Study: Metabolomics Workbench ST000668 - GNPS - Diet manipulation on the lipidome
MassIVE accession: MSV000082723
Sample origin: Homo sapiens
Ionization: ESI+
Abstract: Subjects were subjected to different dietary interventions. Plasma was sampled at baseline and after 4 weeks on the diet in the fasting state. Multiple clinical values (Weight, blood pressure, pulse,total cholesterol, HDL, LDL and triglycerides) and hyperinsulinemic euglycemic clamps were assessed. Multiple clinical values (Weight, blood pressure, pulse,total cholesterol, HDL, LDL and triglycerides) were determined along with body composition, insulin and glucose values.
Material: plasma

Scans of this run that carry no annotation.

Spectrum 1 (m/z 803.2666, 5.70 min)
219.1743; 100 / 780.5529; 69 / 220.1776; 69 / 786.5314; 24 / 221.1802; 15 / 754.5356; 11 / 184.0734; 11 / 776.5158; 7.

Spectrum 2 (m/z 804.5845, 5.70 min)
219.1745; 100 / 220.1776; 93 / 184.0728; 39 / 221.1804; 26 / 786.5302; 16 / 787.5335; 12 / 780.5516; 12 / 802.5533; 5.

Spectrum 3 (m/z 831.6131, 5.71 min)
822.4808; 100 / 804.5549; 57 / 803.5571; 10.

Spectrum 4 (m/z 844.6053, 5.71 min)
831.5898; 100 / 822.4803; 60 / 804.5533; 35 / 59.0624; 8 / 803.5511; 5.

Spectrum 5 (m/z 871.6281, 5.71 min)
844.5864; 100 / 831.5887; 72 / 822.4786; 42 / 871.6201; 25 / 804.5561; 21 / 88.1120; 9.

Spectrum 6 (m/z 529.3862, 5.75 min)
429.3715; 100 / 469.3641; 73 / 529.3863; 15 / 165.0906; 15.

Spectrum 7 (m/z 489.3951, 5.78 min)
438.5024; 100 / 489.3950; 24 / 429.3719; 17 / 177.0911; 8.

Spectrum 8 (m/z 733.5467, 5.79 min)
715.5723; 100 / 184.0733; 44 / 733.5427; 38 / 438.5023; 13 / 489.3896; 5.

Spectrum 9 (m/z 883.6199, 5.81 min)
854.5664; 100 / 829.5817; 77 / 184.0730; 17 / 883.6271; 11 / 836.6115; 6.

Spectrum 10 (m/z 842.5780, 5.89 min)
780.5517; 100 / 842.5775; 36 / 184.0735; 24.

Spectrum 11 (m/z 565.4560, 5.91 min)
59.0627; 100 / 565.4532; 91 / 489.4012; 88 / 429.3821; 21 / 289.1833; 14 / 489.3752; 7 / 379.2362; 6.

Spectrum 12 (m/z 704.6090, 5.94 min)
184.0729; 100 / 185.0758; 38 / 686.5640; 10 / 702.3192; 7.
